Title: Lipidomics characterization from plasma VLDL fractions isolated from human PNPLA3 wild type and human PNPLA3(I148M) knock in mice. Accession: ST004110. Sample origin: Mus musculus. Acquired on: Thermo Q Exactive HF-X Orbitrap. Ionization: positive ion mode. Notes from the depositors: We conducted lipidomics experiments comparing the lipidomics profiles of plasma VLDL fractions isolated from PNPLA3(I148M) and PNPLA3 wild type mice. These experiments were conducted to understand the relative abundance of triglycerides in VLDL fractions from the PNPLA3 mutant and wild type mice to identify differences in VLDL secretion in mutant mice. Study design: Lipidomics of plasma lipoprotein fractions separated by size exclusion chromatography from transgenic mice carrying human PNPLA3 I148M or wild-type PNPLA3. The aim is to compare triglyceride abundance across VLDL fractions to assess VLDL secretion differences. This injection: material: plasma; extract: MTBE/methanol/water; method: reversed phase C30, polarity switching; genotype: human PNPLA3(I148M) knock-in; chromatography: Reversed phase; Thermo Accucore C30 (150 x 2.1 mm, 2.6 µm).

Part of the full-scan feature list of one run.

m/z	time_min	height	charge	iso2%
413.3239	15.62	1.0e5	-	-
740.5793	15.62	1.0e5	-	-
428.3888	15.63	1.1e5	-	-
264.1812	15.65	1.0e5	-	-
1011.9071	15.66	2.7e5	1	50
228.1168	15.66	1.3e5	-	-
1034.8920	15.66	1.3e5	-	-
239.0802	15.66	1.2e5	-	-
210.0985	15.66	9.9e4	-	-
393.3336	15.68	1.4e5	-	-
1033.8889	15.68	1.2e5	-	-
785.6537	15.69	3.2e5	1	-
605.5986	15.69	1.2e5	-	-
353.1933	15.69	1.2e5	-	-
309.1672	15.69	1.1e5	-	-
215.1755	15.69	9.6e4	-	-
267.1569	15.71	1.7e5	-	-
343.2457	15.71	1.1e5	-	-
261.1962	15.71	1.1e5	-	-
282.1176	15.72	1.4e5	-	-
665.5992	15.72	1.2e5	-	-
429.3189	15.74	1.6e5	-	-
392.2878	15.74	1.1e5	-	-
201.1235	15.74	9.7e4	-	-
1072.9442	15.74	9.6e4	-	-
591.5652	15.75	1.2e5	-	-
233.1536	15.75	1.1e5	-	-
271.1765	15.75	1.1e5	-	-
405.1258	15.75	1.0e5	-	-
301.1263	15.77	1.0e5	-	-
762.6008	15.80	2.9e5	1	-
215.1756	15.80	1.3e5	-	-
409.3718	15.80	1.1e5	-	-
335.2192	15.80	1.1e5	-	-
341.2299	15.80	1.0e5	-	-
641.5985	15.81	3.7e5	1	-
313.9962	15.81	1.1e5	-	-
246.1203	15.81	9.6e4	-	-
222.1349	15.83	1.5e5	-	-
254.1694	15.83	1.1e5	-	-
432.2385	15.83	1.1e5	-	-
279.1575	15.83	1.0e5	-	-
621.6298	15.84	2.2e5	-	-
643.6109	15.84	1.9e5	-	-
759.6386	15.84	1.8e5	-	-
372.2803	15.84	1.4e5	-	-
378.3212	15.84	1.2e5	-	-
265.1774	15.84	1.1e5	-	-
243.0195	15.84	1.1e5	-	-
281.2336	15.84	1.0e5	-	-
760.6335	15.86	1.4e5	-	-
730.6619	15.86	1.2e5	-	-
335.2553	15.86	1.1e5	-	-
249.1560	15.86	1.0e5	-	-
224.8501	15.86	9.7e4	-	-
270.1560	15.87	1.2e5	-	-
340.3323	15.87	1.2e5	-	-
965.9144	15.87	1.1e5	-	-
321.2036	15.90	1.2e5	-	-
726.6079	15.90	1.2e5	-	-
409.2551	15.90	1.1e5	-	-
341.1119	15.90	1.0e5	-	-
551.2410	15.92	1.5e5	-	-
307.2491	15.92	1.4e5	-	-
632.5831	15.92	1.3e5	-	-
266.1476	15.92	1.3e5	-	-
488.5042	15.92	1.3e5	-	-
744.6737	15.92	1.1e5	-	-
585.4778	15.92	1.1e5	-	-
327.2017	15.92	1.1e5	-	-
381.1498	15.92	1.1e5	-	-
751.6331	15.92	1.0e5	-	-
786.6856	15.93	1.4e5	-	-
748.5232	15.93	1.2e5	-	-
409.1984	15.93	1.2e5	-	-
723.5162	15.93	1.0e5	-	-
215.1756	15.93	1.0e5	-	-
321.2643	15.93	9.7e4	-	-
726.4629	15.93	9.6e4	-	-
346.3331	15.94	2.5e5	-	-
299.2581	15.94	2.5e5	-	-
746.6603	15.94	1.6e5	-	-
267.1930	15.94	1.3e5	-	-
679.6353	15.94	1.3e5	-	-
786.6010	15.94	9.7e4	-	-
570.5476	15.96	2.2e5	-	-
535.5024	15.96	1.8e5	-	-
216.1457	15.96	1.3e5	-	-
223.0701	15.96	1.2e5	-	-
740.5793	15.96	1.2e5	-	-
228.1169	15.96	1.1e5	-	-
390.2980	15.96	1.1e5	-	-
747.5233	15.96	1.0e5	-	-
487.3610	15.97	1.2e5	-	-
235.1915	15.97	1.1e5	-	-
204.1241	15.99	1.3e5	-	-
281.1599	15.99	1.0e5	-	-
601.4722	16.00	1.2e5	-	-
392.2879	16.02	1.0e5	-	-
341.2298	16.03	1.2e5	-	-
